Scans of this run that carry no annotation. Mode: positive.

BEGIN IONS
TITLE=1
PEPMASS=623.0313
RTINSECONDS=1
287.9479 6
289.9450 8
331.9543 15
351.9580 12
353.9555 6
373.9654 6
393.9724 25
413.9768 19
415.9743 16
455.9905 25
457.9835 8
475.9927 31
477.9875 40
478.9931 7
540.0059 97
541.0071 11
558.0176 37
623.0342 100
END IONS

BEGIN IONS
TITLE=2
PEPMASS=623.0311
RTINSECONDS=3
269.9389 6
287.9536 5
289.9448 7
331.9549 13
351.9592 8
393.9695 23
413.9787 15
415.9746 18
455.9859 21
457.9845 7
475.9940 24
477.9884 45
478.9890 6
540.0063 100
541.0074 13
558.0166 33
559.0168 6
623.0323 96
END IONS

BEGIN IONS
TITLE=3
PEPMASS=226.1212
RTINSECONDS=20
95.0860 4
97.0571 5
98.9837 14
104.0984 7
110.0703 5
112.0510 14
112.9784 5
117.0015 5
124.9638 6
125.0033 51
134.0442 5
159.0089 4
181.1367 5
184.0061 6
184.0742 100
185.0759 9
190.9547 6
224.0140 4
END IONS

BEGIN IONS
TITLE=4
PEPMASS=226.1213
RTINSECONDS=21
98.0652 5
98.9571 5
98.9871 20
99.0541 5
100.9972 5
104.1109 7
110.9834 5
112.0540 28
125.0026 83
126.0432 5
137.0143 4
140.0980 5
143.0123 7
146.9983 6
184.0763 100
185.0544 5
185.0781 6
209.1383 5
END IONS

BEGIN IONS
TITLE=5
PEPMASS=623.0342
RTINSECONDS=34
287.9460 6
289.9413 9
291.9414 5
329.9557 6
331.9536 14
351.9582 6
353.9529 7
393.9706 22
413.9735 13
415.9758 16
455.9891 19
457.9814 6
475.9915 22
477.9877 47
540.0076 100
541.0079 10
558.0164 29
623.0326 95
END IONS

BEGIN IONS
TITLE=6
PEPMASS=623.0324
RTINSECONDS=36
287.9496 6
289.9387 7
290.9350 6
331.9567 14
333.9504 7
351.9556 8
393.9737 22
395.9655 6
413.9760 14
415.9753 18
455.9854 23
457.9866 7
475.9939 23
477.9882 41
540.0057 100
541.0116 9
558.0184 29
623.0316 85
END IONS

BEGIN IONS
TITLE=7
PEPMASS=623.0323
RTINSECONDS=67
269.9379 6
289.9430 9
291.9401 6
329.9574 6
331.9515 11
351.9580 9
353.9571 5
393.9674 22
413.9748 14
415.9714 17
455.9861 19
457.9845 6
475.9930 22
477.9877 35
540.0061 100
541.0126 13
558.0159 34
623.0314 89
END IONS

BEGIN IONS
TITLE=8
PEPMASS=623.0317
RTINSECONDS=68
289.9399 8
290.9271 6
291.9393 5
331.9523 15
351.9576 11
353.9555 7
393.9712 25
413.9779 17
415.9769 14
455.9865 24
457.9842 7
475.9898 25
477.9897 35
478.9947 6
540.0035 100
541.0129 13
558.0160 38
623.0330 94
END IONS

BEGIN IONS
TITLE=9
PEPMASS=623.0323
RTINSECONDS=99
245.9377 7
287.9452 7
289.9441 10
331.9542 19
351.9601 9
353.9579 7
373.9628 6
393.9714 25
413.9790 17
415.9728 16
455.9832 23
457.9858 8
475.9956 29
477.9880 49
540.0058 100
541.0107 14
558.0167 41
623.0329 87
END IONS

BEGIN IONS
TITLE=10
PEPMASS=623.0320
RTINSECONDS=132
269.9380 6
287.9489 6
289.9436 8
331.9571 12
351.9580 9
353.9551 5
373.9669 6
393.9698 22
413.9777 17
415.9698 15
455.9878 21
457.9837 5
475.9926 28
477.9865 35
540.0051 100
541.0079 13
558.0178 35
623.0300 80
END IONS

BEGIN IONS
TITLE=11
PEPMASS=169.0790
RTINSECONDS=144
115.0555 17
116.0384 6
142.0707 14
169.0789 100
END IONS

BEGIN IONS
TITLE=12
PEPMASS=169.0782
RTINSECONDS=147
115.0583 19
116.0566 2
117.0638 1
140.0349 1
140.0578 1
141.0548 1
142.0665 6
143.0679 2
143.1234 1
167.0472 1
169.0772 100
END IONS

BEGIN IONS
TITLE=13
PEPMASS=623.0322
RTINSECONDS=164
291.9409 6
329.9552 6
331.9513 13
333.9462 7
351.9598 11
353.9568 6
373.9641 6
393.9699 26
413.9771 17
415.9731 13
455.9892 24
457.9831 8
475.9957 25
477.9887 40
540.0051 100
541.0105 15
558.0176 34
623.0320 95
END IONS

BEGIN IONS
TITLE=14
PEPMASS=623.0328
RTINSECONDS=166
287.9463 5
289.9400 6
331.9493 13
351.9599 13
353.9625 6
393.9712 22
395.9688 5
413.9723 14
415.9703 16
455.9869 20
457.9803 8
475.9956 23
477.9916 40
478.9845 7
540.0061 100
541.0093 14
558.0208 33
623.0319 98
END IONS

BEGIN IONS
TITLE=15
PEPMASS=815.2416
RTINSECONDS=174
180.0740 4
239.0907 5
241.0581 4
255.1103 23
258.1231 4
266.0721 5
268.0755 8
268.9938 5
283.0465 7
283.1071 100
284.1197 19
285.0052 5
285.1071 5
377.1430 4
408.1207 44
409.1259 7
468.0914 4
553.8687 4
END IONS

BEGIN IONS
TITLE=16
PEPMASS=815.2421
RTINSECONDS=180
107.0596 5
126.0579 5
239.0849 5
255.1145 19
256.1273 5
266.0735 5
283.0523 17
283.1071 100
284.1149 9
341.0409 6
408.1270 25
409.0719 4
409.1061 7
430.0957 6
452.0806 5
464.0615 7
515.0902 4
697.3478 5
END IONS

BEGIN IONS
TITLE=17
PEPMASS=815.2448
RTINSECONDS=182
239.1009 4
255.1063 23
256.1232 5
266.0775 4
271.1740 3
282.9878 3
283.1056 100
284.1128 26
337.0503 3
355.0851 3
408.0356 4
408.1203 28
409.1008 4
409.1252 5
410.1199 4
446.0496 3
452.0650 4
482.0902 4
END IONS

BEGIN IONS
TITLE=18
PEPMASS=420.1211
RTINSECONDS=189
158.1258 5
211.0893 7
241.0994 6
256.1003 9
266.1108 9
267.1137 100
268.1010 8
268.1447 6
283.1105 5
286.1132 6
293.1327 7
295.1145 19
341.1615 6
375.1053 15
401.1474 6
402.9623 6
403.1021 12
404.1058 8
END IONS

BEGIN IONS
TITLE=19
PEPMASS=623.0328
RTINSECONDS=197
269.9388 6
289.9445 10
309.9537 5
331.9506 12
351.9591 10
353.9557 6
393.9699 27
413.9771 16
415.9692 11
455.9900 21
457.9849 6
475.9936 20
477.9873 37
540.0062 100
541.0092 10
558.0117 32
559.0197 5
623.0323 94
END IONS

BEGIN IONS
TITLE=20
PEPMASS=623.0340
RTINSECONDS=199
255.1130 13
287.9483 6
289.9419 9
290.9256 5
301.1181 7
331.9547 10
351.9598 8
393.9664 24
413.9753 14
415.9771 10
455.9845 18
457.9900 7
475.9955 22
477.9895 38
540.0057 100
541.0095 10
558.0171 33
623.0327 81
END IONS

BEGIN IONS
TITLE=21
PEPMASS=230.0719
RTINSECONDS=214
100.9990 3
105.0034 7
105.0378 100
106.0395 18
107.0439 5
149.0646 91
150.0662 10
160.9962 6
163.0275 9
168.0792 6
179.0073 9
181.0326 6
197.0117 17
198.0905 4
198.1295 39
199.1374 8
215.0225 52
216.0276 4
END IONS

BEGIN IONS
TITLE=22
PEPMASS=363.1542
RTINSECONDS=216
213.1019 27
226.0768 41
227.0817 12
227.1170 16
229.1024 21
240.0800 11
240.1004 14
241.0967 100
242.1030 16
254.1017 19
255.1097 66
257.0810 10
267.1118 35
268.1232 20
273.1138 10
283.1049 82
284.1076 13
296.1126 11
END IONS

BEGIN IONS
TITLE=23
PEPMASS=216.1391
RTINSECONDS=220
106.0779 6
117.0618 7
144.0748 9
145.0701 7
156.0815 23
163.0694 5
167.0766 8
168.0838 47
169.0873 7
172.0884 20
176.0835 7
182.0911 6
183.1036 15
198.1313 100
198.1883 6
199.0887 6
199.1323 36
200.1367 9
END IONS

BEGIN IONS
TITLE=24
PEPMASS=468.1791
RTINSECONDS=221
210.0918 4
212.1073 3
226.0741 3
227.0863 4
227.1207 10
238.0864 4
240.0887 11
241.0953 11
242.0994 3
255.1124 100
256.1147 18
257.1194 3
266.0808 15
268.0853 18
269.0870 4
283.1069 90
284.1116 17
408.1225 6
END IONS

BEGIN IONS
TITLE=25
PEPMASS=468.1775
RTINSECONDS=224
149.0634 8
196.0881 7
213.1028 8
226.0874 7
227.0895 7
227.1078 9
239.0943 10
240.0893 11
241.0977 14
255.1119 100
256.1033 22
266.0804 21
268.0828 23
269.0968 9
283.0526 8
283.1072 86
284.1153 21
293.1613 9
END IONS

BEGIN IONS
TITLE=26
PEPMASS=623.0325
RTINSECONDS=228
125.9950 5
289.9423 6
311.9458 5
331.9529 14
351.9608 10
353.9520 5
373.9627 7
393.9697 24
395.9670 7
413.9761 15
415.9730 16
455.9876 22
475.9911 26
477.9917 39
540.0059 100
541.0125 10
558.0172 36
623.0314 94
END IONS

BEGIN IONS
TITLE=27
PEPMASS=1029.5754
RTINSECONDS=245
335.2362 23
337.2435 8
460.2554 17
461.2414 10
462.2692 42
463.2589 15
478.2593 38
479.2683 15
480.2730 53
481.2436 8
481.2882 11
496.2126 15
496.2738 100
497.2234 9
497.2758 21
498.2884 10
514.2811 35
515.2714 9
END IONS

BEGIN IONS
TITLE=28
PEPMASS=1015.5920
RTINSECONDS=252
126.0257 3
208.0651 14
337.2517 25
338.2545 6
460.2502 2
462.2656 100
463.2708 30
464.2702 11
465.2735 3
480.2780 24
481.2802 9
482.2759 3
498.2880 19
499.2907 7
500.2903 2
516.2984 22
517.3047 6
END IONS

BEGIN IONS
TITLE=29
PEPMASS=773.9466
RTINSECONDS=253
208.0656 20
337.2506 24
338.2552 7
462.2650 100
463.2689 30
464.2657 9
465.2671 2
480.2766 21
481.2801 6
498.2869 25
499.2922 7
500.2870 2
516.2972 39
517.3008 12
518.2984 4
END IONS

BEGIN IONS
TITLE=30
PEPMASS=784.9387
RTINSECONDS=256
148.0065 8
208.0640 25
337.2515 25
338.2539 8
413.2646 12
431.2764 11
462.2666 100
463.2717 29
464.2673 10
480.2716 14
498.2884 20
502.2591 9
516.2991 34
517.3030 12
520.2708 20
538.2801 99
539.2812 33
540.2837 10
END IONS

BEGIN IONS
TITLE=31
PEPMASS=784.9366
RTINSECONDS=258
148.0066 7
208.0658 26
337.2502 27
338.2550 7
413.2617 8
431.2794 8
462.2652 98
463.2686 33
464.2696 10
480.2754 23
498.2878 24
502.2597 10
516.2970 33
517.3001 11
520.2700 17
538.2786 100
539.2839 31
540.2787 7
END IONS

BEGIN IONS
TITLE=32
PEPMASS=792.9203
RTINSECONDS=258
208.0657 29
337.2509 26
338.2585 5
462.2665 100
463.2677 28
464.2620 8
480.2762 15
481.2737 5
498.2850 16
500.2114 12
501.2174 7
504.3174 5
516.3003 26
517.2972 7
518.2292 7
536.2320 6
538.2730 9
560.2614 5
END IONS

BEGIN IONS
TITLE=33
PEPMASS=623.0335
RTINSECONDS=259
289.9438 9
290.9273 6
331.9534 14
351.9598 9
353.9551 5
373.9638 5
393.9711 23
413.9763 18
415.9695 14
455.9836 19
457.9833 7
475.9947 23
477.9891 41
478.9819 5
540.0055 100
541.0084 12
558.0182 35
623.0310 95
END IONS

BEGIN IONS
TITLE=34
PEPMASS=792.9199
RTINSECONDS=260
208.0654 27
337.2522 34
338.2573 8
462.2676 100
463.2692 38
464.2722 8
480.2754 24
481.2880 4
498.2854 18
500.1997 9
501.2111 7
516.2964 19
517.2991 8
518.2300 9
520.2750 5
538.2793 19
560.2512 6
572.2496 7
END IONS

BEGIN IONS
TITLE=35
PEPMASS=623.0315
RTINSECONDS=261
289.9421 6
290.9276 6
331.9575 11
333.9517 5
351.9609 9
353.9571 5
393.9688 21
395.9653 6
413.9760 17
415.9719 14
455.9888 21
457.9890 6
475.9924 21
477.9881 43
540.0052 100
541.0071 12
558.0165 34
623.0325 84
END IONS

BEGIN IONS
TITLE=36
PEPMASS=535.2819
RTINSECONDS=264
126.0271 23
148.0060 100
199.0278 19
208.0670 89
337.2519 67
338.2543 20
359.2540 49
395.2478 17
413.2691 74
431.2685 34
462.2660 90
463.2710 39
484.2476 64
500.2151 42
502.2596 62
518.2205 20
520.2757 29
535.2875 42
END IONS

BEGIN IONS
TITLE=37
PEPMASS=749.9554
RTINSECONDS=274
201.1658 2
339.2669 4
464.2814 100
465.2848 30
466.2827 10
482.2906 12
483.2947 4
500.3045 2
END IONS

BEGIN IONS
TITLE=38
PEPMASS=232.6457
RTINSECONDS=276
105.0748 15
108.0169 17
119.0882 9
121.1058 8
126.0238 100
128.0231 7
131.0920 8
133.1025 9
135.1197 9
143.0881 7
145.1041 11
147.1193 15
149.1335 7
159.1163 13
161.1341 11
173.1335 12
187.1461 8
201.1622 12
END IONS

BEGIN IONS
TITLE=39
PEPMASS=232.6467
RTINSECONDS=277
108.0147 12
117.0726 9
119.0886 11
121.1047 6
126.0251 100
128.0234 7
131.0914 9
133.1010 9
135.1200 13
145.1018 10
147.1187 17
157.1033 11
159.1189 24
161.1344 19
173.1282 12
177.1293 7
187.1488 6
201.1664 7
END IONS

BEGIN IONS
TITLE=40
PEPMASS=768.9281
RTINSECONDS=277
201.1623 4
208.0668 4
215.1807 3
321.2583 2
339.2667 8
464.2823 100
465.2857 26
466.2832 10
482.2889 8
483.3000 2
486.2681 2
502.2263 5
504.2776 3
520.2457 3
522.2863 13
END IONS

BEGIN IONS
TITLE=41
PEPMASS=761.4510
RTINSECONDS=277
148.0052 3
208.0650 4
339.2700 3
464.2823 100
465.2843 29
466.2816 9
482.2941 11
483.2859 4
484.3014 2
486.1791 3
486.2637 23
487.2658 7
504.2746 27
505.2817 10
506.2801 3
522.2841 52
523.2896 14
524.2841 7
END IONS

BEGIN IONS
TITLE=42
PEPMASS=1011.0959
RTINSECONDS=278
462.2690 9
464.2812 100
465.2817 32
466.2826 12
482.2930 41
483.2933 12
484.2832 5
486.2714 4
500.3047 18
501.3077 5
504.2778 8
505.2813 4
516.3019 11
522.2867 86
523.2895 25
524.2866 6
999.6053 8
1000.6076 4
END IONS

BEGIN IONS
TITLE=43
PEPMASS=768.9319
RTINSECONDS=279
126.0237 4
201.1646 3
208.0626 2
339.2674 5
354.1782 2
464.2795 100
465.2832 32
466.2805 10
482.2931 7
483.2972 3
486.2532 5
500.3160 2
502.2277 8
504.2723 7
522.2816 12
523.2912 5
END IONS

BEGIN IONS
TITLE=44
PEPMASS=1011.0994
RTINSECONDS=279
462.2709 5
464.2825 100
465.2848 36
466.2838 10
480.2713 3
482.2917 43
483.2933 12
484.3009 5
498.2890 3
500.3046 16
501.3013 8
504.2773 11
516.2968 10
522.2855 79
523.2872 23
524.2903 8
999.6000 8
1000.6100 7
END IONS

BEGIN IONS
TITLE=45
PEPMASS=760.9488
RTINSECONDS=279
148.0110 4
201.1664 2
339.2696 3
462.2600 2
464.1657 4
464.2807 100
465.2848 29
466.2806 9
482.2927 14
483.2910 3
486.2676 22
487.2698 8
500.3049 3
504.2730 28
505.2785 8
522.2857 49
523.2905 19
524.2868 4
END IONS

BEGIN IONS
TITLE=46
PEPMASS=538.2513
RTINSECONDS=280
145.1026 3
159.1221 1
184.0733 2
208.0675 2
253.2006 2
377.2896 1
395.2983 1
403.3215 2
487.2592 1
502.1401 2
502.2324 5
503.2269 2
504.2386 2
520.0924 2
520.1426 2
520.2351 17
521.2400 4
538.2477 100
END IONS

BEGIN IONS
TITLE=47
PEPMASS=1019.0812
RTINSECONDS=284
462.2650 12
463.2699 6
464.2811 100
465.2807 25
466.2806 9
482.2874 40
483.2941 22
498.2865 8
500.3055 43
501.3015 18
502.2992 6
504.2731 11
516.2969 11
517.3044 7
522.2857 97
523.2885 27
524.2855 5
999.6004 5
END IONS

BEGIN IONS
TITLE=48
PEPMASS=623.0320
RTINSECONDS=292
269.9378 4
289.9442 7
331.9542 12
351.9647 8
353.9543 6
393.9708 21
413.9746 14
415.9708 14
455.9883 17
457.9823 6
475.9939 22
477.9895 39
478.9853 4
540.0053 98
541.0079 11
558.0176 35
559.0218 5
623.0312 100
END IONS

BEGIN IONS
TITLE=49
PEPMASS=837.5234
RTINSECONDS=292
379.2984 5
504.3120 100
505.3162 36
506.3138 10
507.3209 3
522.3242 61
523.3271 18
524.3234 7
540.3350 18
541.3372 7
542.3381 3
558.3429 7
559.3500 2
END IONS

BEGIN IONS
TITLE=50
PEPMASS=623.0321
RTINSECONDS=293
289.9420 8
291.9415 5
331.9533 13
351.9610 11
353.9559 6
393.9700 23
395.9628 6
413.9793 17
415.9737 16
455.9878 22
457.9843 7
475.9944 26
477.9895 44
478.9869 5
540.0060 100
541.0063 12
558.0186 36
623.0314 98
END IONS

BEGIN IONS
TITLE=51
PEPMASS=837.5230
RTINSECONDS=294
379.2961 6
380.2979 2
504.3132 100
505.3156 38
506.3202 12
507.3227 3
522.2043 2
522.3229 59
523.3271 24
524.3253 6
540.3329 20
541.3348 8
542.3274 3
558.3453 6
559.3427 3
580.3311 3
END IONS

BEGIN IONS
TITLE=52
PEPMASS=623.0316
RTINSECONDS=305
213.1624 6
289.9438 8
331.9544 9
351.9608 9
393.9691 25
395.2924 100
396.2987 18
413.3008 27
413.9761 11
415.9723 17
455.9862 16
457.9811 7
475.9942 19
477.9893 36
540.0067 90
541.0076 11
558.0167 32
623.0328 80
END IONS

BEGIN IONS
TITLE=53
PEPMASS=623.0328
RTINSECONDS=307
287.9483 7
289.9427 10
331.9508 10
351.9610 8
393.9717 21
395.2957 27
396.2907 6
413.3041 6
413.9757 14
415.9730 15
455.9879 16
475.9901 22
477.9902 41
478.9866 5
540.0059 100
541.0119 14
558.0193 28
623.0327 100
END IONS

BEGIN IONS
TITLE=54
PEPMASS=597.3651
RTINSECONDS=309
113.0987 3
145.1046 7
147.1184 4
159.1191 5
199.1506 4
213.1665 6
215.1828 3
227.1825 8
239.1796 3
241.1961 6
257.1897 4
259.2035 4
349.2884 6
367.2982 100
368.3003 28
369.3060 4
385.3091 16
386.3098 7
END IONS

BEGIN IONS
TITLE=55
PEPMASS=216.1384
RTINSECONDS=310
156.0475 3
156.0856 14
157.0826 2
167.0702 3
168.0850 30
169.0681 2
169.0850 4
170.0991 3
182.0933 7
183.1025 4
198.0848 6
198.1300 100
199.1340 13
END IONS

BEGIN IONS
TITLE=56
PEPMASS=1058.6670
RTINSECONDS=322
201.1626 2
381.3140 3
506.3285 100
507.3331 35
508.3315 9
524.3404 11
525.3398 3
END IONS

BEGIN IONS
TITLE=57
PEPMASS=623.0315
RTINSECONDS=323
289.9409 9
291.9358 5
329.9557 5
331.9515 15
351.9596 8
353.9574 5
393.9680 22
413.9753 15
415.9746 16
455.9839 19
457.9819 7
475.9929 21
477.9893 40
478.9808 6
540.0051 100
541.0058 13
558.0159 31
623.0328 95
END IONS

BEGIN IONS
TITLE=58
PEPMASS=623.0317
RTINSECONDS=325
289.9379 7
291.9384 6
331.9509 11
351.9596 8
393.9688 25
413.9776 13
415.9706 16
455.9877 16
475.9905 22
477.9865 40
478.9836 6
540.0057 100
541.0087 11
558.0153 30
559.0172 6
580.2983 6
598.3033 6
623.0341 99
END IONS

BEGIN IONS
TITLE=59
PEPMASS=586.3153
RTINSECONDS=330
184.0724 5
255.2127 2
349.1579 2
544.2760 2
548.2349 2
548.2793 6
550.2974 2
558.2648 2
560.2486 2
562.2778 3
566.2834 5
568.2913 3
569.3024 2
580.3047 6
581.3081 2
583.2867 2
584.2775 6
586.3152 100
END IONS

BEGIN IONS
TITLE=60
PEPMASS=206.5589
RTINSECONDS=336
105.0369 100
160.9950 19
161.0915 9
169.0220 8
178.9927 9
184.0080 9
197.0089 69
200.9895 14
202.0150 10
END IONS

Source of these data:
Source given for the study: animalia
Mass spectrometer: maXis
Preparation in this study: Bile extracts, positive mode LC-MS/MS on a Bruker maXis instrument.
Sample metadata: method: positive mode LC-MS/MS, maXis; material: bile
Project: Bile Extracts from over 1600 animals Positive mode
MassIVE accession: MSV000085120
